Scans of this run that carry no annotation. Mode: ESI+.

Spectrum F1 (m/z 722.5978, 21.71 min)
    124.9998 | 1
    184.0534 | 1
    184.0739 | 100
    184.1044 | 1
    185.0775 | 27
    186.0783 | 11

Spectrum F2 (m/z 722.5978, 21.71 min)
    184.0393 | 100
    185.0400 | 29
    186.0087 | 13
    705.5110 | 3

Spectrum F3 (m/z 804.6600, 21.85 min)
    292.3422 | 5
    389.2897 | 1
    390.3179 | 100
    415.3369 | 55
    495.3867 | 1
    523.3882 | 3
    538.4516 | 2
    605.5853 | 1
    619.6912 | 3
    663.5957 | 10
    745.9553 | 1
    746.6641 | 2
    760.5689 | 1
    761.6274 | 2
    786.6137 | 13

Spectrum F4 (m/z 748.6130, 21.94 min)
    124.9999 | 1
    167.9796 | 1
    184.0495 | 2
    184.0737 | 100
    185.0773 | 24
    186.0782 | 9
    748.6165 | 3

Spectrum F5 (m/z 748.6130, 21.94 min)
    184.0292 | 100
    185.0076 | 26
    186.0052 | 11
    704.5458 | 1
    705.5223 | 2

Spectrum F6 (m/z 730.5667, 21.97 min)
    292.3583 | 1
    339.3848 | 19
    340.3830 | 28
    341.3942 | 16
    390.3604 | 68
    391.3800 | 100
    392.3723 | 61
    420.4008 | 1
    710.8005 | 1
    711.8251 | 4
    712.6863 | 31
    713.5009 | 1

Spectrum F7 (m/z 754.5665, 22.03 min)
    313.3835 | 1
    361.3466 | 22
    362.3481 | 30
    363.3634 | 23
    392.3790 | 72
    393.3829 | 100
    394.4022 | 60
    613.6167 | 9
    695.6058 | 4
    710.6757 | 4
    711.6138 | 10
    734.7833 | 1
    735.8023 | 5
    736.7037 | 35

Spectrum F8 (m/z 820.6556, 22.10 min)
    97.0135 | 2
    104.1075 | 4
    146.9818 | 12
    184.0738 | 100
    202.9308 | 2
    225.2084 | 2
    261.0590 | 2
    288.9196 | 2
    519.4694 | 2
    605.6831 | 2
    615.5698 | 7
    637.5540 | 5
    657.5930 | 3
    679.5683 | 7
    692.6888 | 3
    761.5433 | 12
    784.4856 | 3

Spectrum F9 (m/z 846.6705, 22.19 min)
    184.0486 | 20
    578.7133 | 1
    661.6929 | 15
    662.4559 | 1
    684.1711 | 1
    684.8588 | 3
    705.0024 | 1
    705.6529 | 10
    786.6111 | 5
    788.0423 | 13
    788.7036 | 100

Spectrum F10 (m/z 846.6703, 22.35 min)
    661.6384 | 100
    662.3959 | 2
    705.6165 | 34
    786.7240 | 3
    787.7028 | 3
    788.7380 | 27
    802.6912 | 1

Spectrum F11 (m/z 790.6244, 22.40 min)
    184.0896 | 100
    185.0686 | 21
    186.0468 | 6
    441.3350 | 2
    506.4094 | 3
    508.4653 | 1
    525.6553 | 1
    534.4012 | 1
    746.6123 | 2
    747.6477 | 3
    790.6143 | 18

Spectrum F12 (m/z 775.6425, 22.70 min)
    111.8416 | 1
    117.0548 | 1
    125.0007 | 1
    146.9823 | 5
    148.0097 | 1
    169.7961 | 1
    184.0740 | 100
    185.0773 | 16
    186.0788 | 4
    255.1844 | 1
    260.7381 | 1
    371.0517 | 1
    427.9945 | 1
    449.3418 | 1
    505.5297 | 1
    530.6025 | 1
    570.7499 | 1
    634.5832 | 7
    635.3505 | 1
    650.5920 | 2
    651.5884 | 12
    677.5522 | 4

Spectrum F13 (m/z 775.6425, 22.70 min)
    184.0273 | 27
    185.0791 | 8
    335.3042 | 3
    386.3825 | 3
    414.4641 | 3
    613.5807 | 3
    629.8687 | 5
    632.7460 | 16
    633.6901 | 11
    634.6237 | 100
    635.7145 | 4
    650.7431 | 17
    651.6873 | 33
    653.4807 | 2
    655.8616 | 3
    677.6884 | 15
    716.8328 | 7
    717.7505 | 17
    731.6506 | 6
    732.6242 | 11
    733.6177 | 28
    758.4529 | 3

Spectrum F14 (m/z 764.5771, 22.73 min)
    95.0858 | 3
    109.1012 | 3
    120.9663 | 14
    121.1016 | 3
    145.9980 | 3
    164.0087 | 23
    184.0738 | 28
    185.0773 | 7
    186.0781 | 3
    250.2536 | 10
    262.2536 | 100
    264.2688 | 7
    279.2684 | 4
    280.2641 | 10
    481.2679 | 3
    572.5773 | 2
    584.5764 | 3
    586.5941 | 4
    601.5569 | 6
    602.5884 | 4
    623.5396 | 8
    721.5155 | 19

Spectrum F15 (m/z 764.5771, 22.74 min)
    163.9599 | 2
    184.0574 | 10
    185.0963 | 3
    186.1498 | 2
    262.2684 | 49
    280.3391 | 1
    386.3593 | 4
    412.3466 | 2
    426.4103 | 1
    572.7191 | 2
    584.0344 | 9
    584.6671 | 69
    586.6550 | 13
    601.7272 | 5
    602.6722 | 27
    623.7167 | 7
    639.7074 | 2
    641.6414 | 4
    720.7071 | 4
    721.6022 | 100
    745.7953 | 5
    746.7661 | 2

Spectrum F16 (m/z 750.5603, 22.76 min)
    95.0859 | 2
    109.1019 | 1
    120.9665 | 6
    145.9985 | 2
    146.9822 | 3
    164.0089 | 10
    184.0739 | 100
    185.0775 | 26
    186.0784 | 11
    198.0891 | 3
    305.2864 | 1
    307.3004 | 2
    439.2255 | 2
    550.2900 | 1
    587.5417 | 2
    609.5189 | 3
    626.5863 | 2
    707.4994 | 7

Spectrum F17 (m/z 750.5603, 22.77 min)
    184.0114 | 94
    185.0610 | 26
    186.0284 | 8
    364.2826 | 10
    387.3912 | 5
    390.3558 | 5
    392.2997 | 2
    412.3502 | 4
    414.3529 | 7
    587.6444 | 4
    603.6783 | 5
    604.7140 | 3
    607.5822 | 3
    609.5748 | 18
    625.5781 | 16
    626.6702 | 33
    627.6271 | 7
    652.6575 | 4
    663.5064 | 7
    706.9138 | 8
    707.5284 | 100
    732.5176 | 6

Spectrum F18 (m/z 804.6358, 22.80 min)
    120.9664 | 2
    125.0002 | 1
    164.0089 | 2
    184.0450 | 1
    184.0738 | 68
    184.0979 | 1
    185.0774 | 11
    186.0783 | 3
    760.5324 | 1
    761.5452 | 1
    804.6364 | 100

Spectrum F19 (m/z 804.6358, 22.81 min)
    184.0114 | 100
    185.0507 | 20
    186.0400 | 5
    392.2923 | 3
    506.3858 | 3
    605.5619 | 2
    624.6749 | 3
    662.5604 | 4
    663.6351 | 5
    680.6835 | 4
    745.7134 | 3
    746.6091 | 5
    760.5014 | 36
    761.5670 | 23

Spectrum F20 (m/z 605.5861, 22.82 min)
    265.3168 | 3
    299.3209 | 74
    346.4279 | 74
    568.7744 | 2
    569.7269 | 8
    570.6432 | 100
    587.4047 | 4
    588.6052 | 89

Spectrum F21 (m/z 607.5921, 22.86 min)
    95.0854 | 8
    97.1019 | 4
    106.8476 | 3
    137.1731 | 4
    149.9651 | 3
    166.9166 | 4
    184.0363 | 4
    239.2325 | 4
    286.3448 | 4
    353.6708 | 4
    362.2873 | 4
    362.9030 | 4
    368.8170 | 4
    439.2084 | 14
    461.0451 | 4
    467.2388 | 7
    495.2667 | 100
    506.3478 | 4
    511.6199 | 4
    530.6701 | 4
    537.3141 | 28
    551.3293 | 51

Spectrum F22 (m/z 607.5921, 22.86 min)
    266.0995 | 3
    295.3010 | 1
    299.2690 | 21
    300.2968 | 33
    301.2537 | 19
    341.2144 | 4
    342.4204 | 2
    343.2700 | 2
    346.3192 | 17
    347.3356 | 34
    348.3711 | 23
    495.3537 | 13
    537.3451 | 22
    539.4955 | 2
    549.9956 | 2
    551.3428 | 100
    570.6663 | 4
    571.5323 | 7
    572.5802 | 85
    589.7192 | 14
    590.5584 | 70
    591.3609 | 2

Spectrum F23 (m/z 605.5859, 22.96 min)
    125.0452 | 1
    252.3104 | 2
    264.3100 | 28
    295.3148 | 1
    299.2874 | 61
    300.3357 | 1
    346.3978 | 51
    398.4026 | 2
    489.5342 | 2
    527.5762 | 2
    531.6884 | 2
    549.7141 | 1
    568.7361 | 2
    569.9971 | 10
    570.6487 | 100
    571.5436 | 1
    574.9647 | 1
    575.7275 | 5
    577.5036 | 2
    586.6662 | 8
    587.7682 | 32
    588.6374 | 70

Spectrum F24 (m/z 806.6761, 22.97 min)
    385.3940 | 4
    386.3095 | 8
    387.3223 | 4
    389.3160 | 5
    390.2944 | 3
    392.2968 | 100
    415.3084 | 59
    418.2895 | 13
    420.3550 | 13
    421.3677 | 22
    422.3558 | 17
    446.4498 | 3
    492.4023 | 3
    497.3251 | 14
    538.5082 | 2
    551.4047 | 4
    665.5251 | 13
    747.9346 | 3
    748.7248 | 5
    763.6794 | 3
    770.9867 | 2
    788.5861 | 23

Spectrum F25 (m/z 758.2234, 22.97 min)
    91.0575 | 11
    149.0452 | 48
    167.0558 | 28
    184.0737 | 11
    221.0847 | 27
    223.0642 | 4
    225.0434 | 31
    239.0955 | 29
    281.0516 | 35
    285.0103 | 14
    299.0624 | 100
    326.9670 | 2
    341.0184 | 22
    344.9771 | 20
    355.0706 | 36
    359.0291 | 76
    400.9839 | 2
    415.0375 | 46
    418.9957 | 3
    429.0894 | 12
    475.0037 | 6
    503.1087 | 3

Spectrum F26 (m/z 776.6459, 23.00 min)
    184.0436 | 100
    185.0579 | 20
    186.0490 | 5
    414.2583 | 5
    465.3176 | 2
    483.2330 | 4
    635.5414 | 9
    653.5704 | 5
    732.9875 | 6
    733.5950 | 65

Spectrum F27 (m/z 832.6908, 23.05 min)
    355.1822 | 5
    415.3238 | 44
    418.3533 | 100
    447.4518 | 7
    492.4182 | 28
    493.4872 | 7
    523.4232 | 26
    633.6984 | 6
    647.6263 | 22
    691.6416 | 67
    731.6498 | 8
    750.6533 | 6
    772.6363 | 19
    773.6323 | 28
    774.6707 | 54
    775.4283 | 5
    788.7495 | 17
    789.8179 | 16
    796.8401 | 11
    797.7225 | 9
    814.2236 | 9
    814.8726 | 19

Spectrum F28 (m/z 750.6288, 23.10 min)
    125.0000 | 1
    184.0535 | 1
    184.0738 | 100
    185.0774 | 26
    186.0783 | 10
    750.6359 | 3

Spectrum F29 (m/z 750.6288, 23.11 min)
    184.0748 | 100
    185.0720 | 27
    186.0617 | 9
    364.3324 | 1
    512.5004 | 1
    707.6830 | 2
    729.2542 | 1

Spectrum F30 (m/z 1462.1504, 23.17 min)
    393.3743 | 95
    518.5254 | 63
    608.3671 | 16
    777.7914 | 53
    879.7203 | 24
    887.5049 | 20
    1188.0100 | 93
    1350.1947 | 26
    1433.9124 | 100
    1444.0493 | 43

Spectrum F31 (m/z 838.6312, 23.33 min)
    95.0857 | 2
    109.1014 | 1
    146.9619 | 1
    146.9822 | 100
    184.0750 | 1
    293.2849 | 2
    469.2701 | 1
    495.2858 | 4
    633.5833 | 42
    652.6024 | 2
    653.6060 | 7
    654.6087 | 23
    655.5621 | 59
    777.5991 | 1
    778.6016 | 11
    779.5567 | 25
    838.6326 | 10

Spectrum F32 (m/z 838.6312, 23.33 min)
    633.7230 | 3
    653.7972 | 1
    655.0156 | 5
    655.7249 | 34
    776.9214 | 1
    777.9731 | 19
    778.8857 | 89
    779.5997 | 100
    780.2941 | 61

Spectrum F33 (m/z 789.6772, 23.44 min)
    184.0613 | 100
    185.0716 | 26
    186.1024 | 6
    665.7958 | 1
    769.7141 | 1
    770.6863 | 9
    771.7303 | 13

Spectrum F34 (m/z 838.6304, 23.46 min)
    95.0857 | 1
    97.1012 | 1
    109.1013 | 1
    146.9821 | 100
    184.0736 | 1
    265.2532 | 1
    467.2543 | 4
    497.3011 | 1
    633.5830 | 42
    652.6028 | 3
    653.6049 | 8
    654.6083 | 28
    655.5627 | 63
    777.6005 | 2
    778.6007 | 13
    779.5563 | 23
    838.6320 | 10

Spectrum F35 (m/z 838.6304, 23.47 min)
    633.6605 | 1
    654.9423 | 1
    655.6600 | 12
    777.6675 | 4
    778.8512 | 28
    779.9016 | 100

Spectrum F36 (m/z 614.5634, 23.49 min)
    93.0085 | 31
    136.1677 | 32
    161.8010 | 30
    167.8324 | 28
    167.8478 | 29
    171.0038 | 33
    172.0143 | 31
    174.0934 | 34
    204.1232 | 33
    217.2490 | 35
    224.9864 | 33
    238.7440 | 31
    250.2552 | 94
    262.2548 | 100
    397.1284 | 36
    402.7935 | 34
    410.3465 | 35
    505.7863 | 34
    537.2936 | 34

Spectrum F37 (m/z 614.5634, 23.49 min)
    268.9810 | 1
    284.3163 | 2
    312.3325 | 5
    313.3413 | 23
    314.3569 | 40
    315.3281 | 24
    339.3531 | 12
    340.4209 | 30
    341.3407 | 32
    342.2943 | 3
    426.4337 | 2
    490.7685 | 1
    572.6448 | 1
    577.7640 | 1
    578.6297 | 3
    579.5913 | 100
    580.2425 | 1
    584.4628 | 1
    595.5681 | 4
    596.6725 | 14
    597.5829 | 70
    598.5045 | 2

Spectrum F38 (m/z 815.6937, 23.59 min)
    184.0196 | 100
    185.0190 | 18
    186.0193 | 5
    691.7720 | 1
    755.6355 | 2
    772.8118 | 1
    796.6854 | 12
    797.6522 | 17
    798.6716 | 2

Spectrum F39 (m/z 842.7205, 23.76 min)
    184.0327 | 29
    456.3693 | 1
    603.9556 | 2
    604.7415 | 16
    622.6032 | 9
    657.6091 | 3
    765.1796 | 3
    766.6766 | 100
    782.4048 | 7
    783.4722 | 12
    784.6329 | 37
    785.7998 | 2
    786.8240 | 1
    799.6842 | 7
    800.5446 | 2
    806.6065 | 1
    824.6754 | 2

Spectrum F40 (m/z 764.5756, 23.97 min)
    146.9823 | 33
    184.0741 | 3
    322.3478 | 1
    335.3327 | 1
    600.6093 | 3
    618.6208 | 2
    640.4130 | 1
    640.5256 | 1
    640.6025 | 100

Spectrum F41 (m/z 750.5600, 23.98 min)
    111.1028 | 5
    120.9665 | 12
    146.9818 | 16
    164.0086 | 6
    184.0739 | 100
    185.0779 | 21
    206.9379 | 6
    219.8398 | 6
    262.9289 | 6
    297.2446 | 8
    305.2808 | 5
    312.7224 | 6
    321.2142 | 6
    330.3309 | 7
    387.2953 | 6
    445.7970 | 6
    544.8187 | 6
    547.5025 | 6
    626.5852 | 42
    674.4971 | 10
    712.1465 | 6
    750.5551 | 44

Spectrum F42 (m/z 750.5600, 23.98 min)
    184.0174 | 40
    185.1355 | 9
    361.3274 | 4
    364.3230 | 22
    387.3297 | 11
    390.3616 | 16
    392.3566 | 5
    412.4808 | 7
    609.7152 | 9
    625.7245 | 8
    626.6506 | 100
    652.6457 | 10
    663.3866 | 9
    675.8064 | 3
    689.4702 | 6
    690.5857 | 7
    692.6197 | 13
    707.5879 | 33
    708.6135 | 4
    714.7081 | 5
    731.5274 | 5
    732.6965 | 18

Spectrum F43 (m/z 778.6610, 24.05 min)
    184.0396 | 100
    185.0517 | 18
    186.0402 | 4
    653.7041 | 2
    654.6533 | 3
    735.6982 | 2

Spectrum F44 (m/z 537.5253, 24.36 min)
    99.0946 | 14
    113.0951 | 18
    123.1336 | 13
    137.1566 | 7
    141.0895 | 30
    151.1434 | 9
    155.1041 | 28
    165.2134 | 6
    169.1527 | 23
    183.1888 | 12
    193.1898 | 3
    223.9243 | 2
    225.1660 | 39
    239.1944 | 21
    249.2765 | 1
    263.2498 | 36
    281.1484 | 100
    297.2844 | 49
    299.3034 | 3
    309.2130 | 2
    313.3083 | 1
    520.4251 | 1

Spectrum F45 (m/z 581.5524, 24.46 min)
    123.0357 | 3
    124.1587 | 1
    138.1160 | 2
    239.2931 | 6
    240.1728 | 4
    257.2948 | 5
    265.2886 | 1
    267.2427 | 5
    268.2984 | 3
    281.1546 | 1
    283.2699 | 1
    313.2307 | 52
    313.8365 | 2
    317.3712 | 2
    339.2439 | 19
    562.7039 | 5
    563.5664 | 100
    564.2578 | 3

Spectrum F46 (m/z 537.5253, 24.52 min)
    125.1234 | 3
    127.1701 | 21
    141.1338 | 25
    151.1027 | 8
    155.1821 | 33
    165.1985 | 9
    169.1245 | 22
    179.1961 | 3
    183.1967 | 10
    193.2459 | 3
    225.1727 | 26
    239.1909 | 18
    257.2767 | 9
    263.3141 | 32
    279.7282 | 3
    281.2596 | 100
    282.3101 | 7
    297.3003 | 37
    309.3221 | 6
    504.0799 | 3
    519.8618 | 12
    520.7712 | 3

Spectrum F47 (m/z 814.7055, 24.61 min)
    113.8891 | 3
    146.0545 | 4
    175.8196 | 3
    184.0736 | 100
    185.0773 | 6
    186.8016 | 4
    191.9238 | 3
    216.0353 | 4
    230.7851 | 3
    264.2690 | 28
    265.2736 | 23
    266.2733 | 3
    283.2816 | 8
    370.8217 | 3
    405.0949 | 4
    448.8582 | 4
    562.3295 | 4
    603.8057 | 5
    614.7498 | 4
    652.0649 | 4
    711.9570 | 4
    797.4114 | 4

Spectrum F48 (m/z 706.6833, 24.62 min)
    184.0549 | 65
    292.3235 | 35
    422.3853 | 13
    504.3760 | 16
    564.7178 | 16
    565.5999 | 13
    575.6855 | 23
    579.3353 | 44
    580.4048 | 90
    605.7786 | 15
    609.6833 | 13
    610.8384 | 12
    616.7443 | 17
    630.6365 | 100
    632.6987 | 26
    634.7857 | 12
    646.5479 | 14
    648.4980 | 60
    670.6693 | 20
    674.8082 | 15
    688.6860 | 52
    689.5674 | 22

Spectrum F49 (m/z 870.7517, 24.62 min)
    184.0822 | 15
    614.5806 | 2
    631.9874 | 2
    632.6888 | 17
    650.5861 | 11
    794.1207 | 14
    794.7415 | 100
    810.4000 | 2
    811.4832 | 8
    812.6381 | 42

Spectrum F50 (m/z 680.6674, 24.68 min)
    266.2206 | 18
    267.1638 | 19
    293.2289 | 15
    298.3316 | 17
    311.1789 | 18
    330.3823 | 83
    331.4108 | 52
    340.3259 | 14
    359.4438 | 19
    376.1692 | 13
    469.9337 | 14
    539.7604 | 13
    604.6262 | 94
    606.3550 | 18
    619.9409 | 27
    622.4756 | 74
    623.4747 | 22
    644.6508 | 37
    648.6996 | 12
    652.5861 | 13
    662.7109 | 99
    663.5480 | 100

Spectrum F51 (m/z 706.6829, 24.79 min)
    124.9383 | 5
    180.1874 | 5
    184.0740 | 100
    192.0666 | 5
    196.0364 | 5
    201.9473 | 5
    211.2120 | 5
    214.1830 | 6
    219.0990 | 5
    226.9189 | 6
    302.9766 | 6
    306.1544 | 5
    309.8912 | 5
    314.3711 | 5
    322.7411 | 5
    349.7415 | 5
    381.7039 | 5
    459.7596 | 5
    499.9514 | 6
    574.6462 | 6
    580.3654 | 6
    604.2341 | 5

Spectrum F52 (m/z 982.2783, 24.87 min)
    163.8544 | 33
    167.0563 | 67
    179.1365 | 30
    191.2347 | 31
    203.9805 | 31
    213.9178 | 32
    221.0851 | 69
    225.0429 | 54
    241.0922 | 33
    296.7141 | 54
    299.0630 | 95
    355.0684 | 37
    356.0675 | 48
    359.0306 | 69
    360.0312 | 52
    361.0273 | 100
    410.9445 | 33
    506.3441 | 37
    573.8187 | 34
    643.4861 | 36
    904.5914 | 39
    910.9304 | 33

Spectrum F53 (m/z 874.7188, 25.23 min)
    124.9999 | 3
    167.9802 | 1
    184.0496 | 1
    184.0736 | 100
    184.1025 | 1
    185.0772 | 20
    186.0779 | 7
    441.2384 | 1
    506.2625 | 2

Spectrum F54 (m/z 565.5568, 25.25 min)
    125.1171 | 4
    127.0718 | 22
    137.1299 | 10
    141.1669 | 27
    151.1930 | 11
    155.1653 | 37
    165.0972 | 11
    169.1162 | 38
    179.0258 | 3
    183.1424 | 36
    197.2116 | 23
    211.2437 | 17
    221.2551 | 6
    239.1014 | 29
    253.2134 | 58
    257.2518 | 14
    291.2861 | 60
    297.2616 | 61
    307.9308 | 3
    309.2685 | 100
    325.3406 | 9
    327.6589 | 4

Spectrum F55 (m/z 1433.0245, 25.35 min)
    562.3501 | 22
    575.5069 | 32
    588.6265 | 25
    609.8769 | 18
    812.4261 | 29
    843.6006 | 50
    856.7145 | 23
    857.4374 | 99
    858.6338 | 97
    865.7593 | 36
    868.2631 | 23
    870.6272 | 20
    871.5839 | 100
    884.5397 | 27
    885.5067 | 41
    898.6385 | 35
    1017.3628 | 29
    1098.9208 | 24
    1373.2644 | 27
    1376.7557 | 32
    1397.6229 | 17
    1414.9879 | 59

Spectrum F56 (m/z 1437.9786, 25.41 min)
    95.0848 | 4
    121.1010 | 6
    237.2204 | 4
    251.2368 | 4
    256.9601 | 8
    265.2523 | 6
    274.9702 | 100
    379.2376 | 5
    423.0570 | 4
    561.4894 | 5
    575.5056 | 47
    589.5228 | 38
    603.5355 | 7
    778.1251 | 5
    820.3126 | 4
    870.6888 | 6
    984.7682 | 5
    1040.3484 | 5
    1074.2874 | 4
    1274.2097 | 5
    1392.8572 | 5
    1407.4722 | 5

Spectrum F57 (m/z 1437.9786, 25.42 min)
    561.5376 | 6
    563.5629 | 3
    575.4675 | 33
    587.6052 | 1
    589.5170 | 35
    601.5646 | 1
    603.5740 | 7
    821.4769 | 2
    823.3275 | 1
    831.4988 | 3
    835.4346 | 23
    837.4760 | 5
    845.5021 | 4
    847.4465 | 2
    849.4454 | 100
    851.6184 | 1
    861.4901 | 1
    863.4335 | 91
    865.6062 | 1
    875.4442 | 8
    877.5062 | 20
    891.5186 | 2

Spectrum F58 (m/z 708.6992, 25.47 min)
    185.1083 | 9
    186.0068 | 4
    411.4767 | 11
    414.3738 | 7
    420.3212 | 9
    423.4402 | 13
    427.6974 | 4
    447.4557 | 7
    509.5782 | 9
    518.7038 | 17
    558.6835 | 10
    565.4587 | 5
    586.5699 | 6
    610.6949 | 8
    632.7606 | 100
    647.9046 | 22
    650.3934 | 38
    662.5480 | 7
    672.8943 | 29
    676.8563 | 5
    690.5646 | 42
    691.7353 | 12

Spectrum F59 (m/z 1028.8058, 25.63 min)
    477.4831 | 6
    480.3591 | 8
    504.4397 | 35
    705.3902 | 6
    746.5245 | 18
    764.5848 | 79
    774.5665 | 7
    810.2448 | 6
    843.6613 | 8
    845.7928 | 21
    909.0449 | 9
    946.5088 | 11
    960.9031 | 13
    968.2094 | 10
    968.8815 | 26
    982.7849 | 7
    985.4803 | 12
    997.8447 | 6
    998.8505 | 36
    1009.6544 | 12
    1010.7451 | 35
    1028.8110 | 100

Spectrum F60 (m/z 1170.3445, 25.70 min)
    309.0908 | 26
    567.9832 | 33
    586.3091 | 31
    637.6484 | 21
    735.8113 | 34
    797.4871 | 19
    824.7563 | 20
    833.3259 | 37
    909.9651 | 24
    919.6675 | 52
    938.0339 | 25
    1056.1946 | 21
    1085.8823 | 36
    1088.8604 | 43
    1110.9004 | 68
    1112.0194 | 100
    1112.9750 | 38
    1129.1831 | 26
    1135.0468 | 22
    1137.8149 | 27
    1152.9213 | 92
    1154.0004 | 35

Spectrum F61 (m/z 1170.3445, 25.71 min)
    530.2241 | 17
    560.1033 | 15
    609.4976 | 29
    703.6382 | 15
    786.7219 | 23
    807.1575 | 22
    880.7651 | 32
    889.7052 | 18
    913.8102 | 21
    998.6849 | 16
    999.7818 | 19
    1027.9465 | 23
    1036.3505 | 15
    1053.8174 | 22
    1089.4667 | 16
    1101.9148 | 33
    1109.9520 | 29
    1111.0812 | 16
    1112.9507 | 69
    1152.0067 | 35
    1152.8787 | 100
    1153.8710 | 15

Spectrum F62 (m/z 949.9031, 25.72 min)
    132.0658 | 2
    268.3005 | 7
    338.3062 | 18
    399.3590 | 100
    605.5994 | 73
    949.9041 | 4

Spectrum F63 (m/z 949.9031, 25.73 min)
    268.2965 | 3
    338.2990 | 1
    605.6923 | 100
    606.2984 | 44
    931.8471 | 2

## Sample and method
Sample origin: Homo sapiens
Mass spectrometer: LTQ Orbitrap Velos
Preparation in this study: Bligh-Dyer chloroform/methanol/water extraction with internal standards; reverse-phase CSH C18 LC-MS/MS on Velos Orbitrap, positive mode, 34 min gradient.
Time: 48 h
Material: cells
Strain: HEK293T
Treatment: viral protein NSP4 plasmid
Title: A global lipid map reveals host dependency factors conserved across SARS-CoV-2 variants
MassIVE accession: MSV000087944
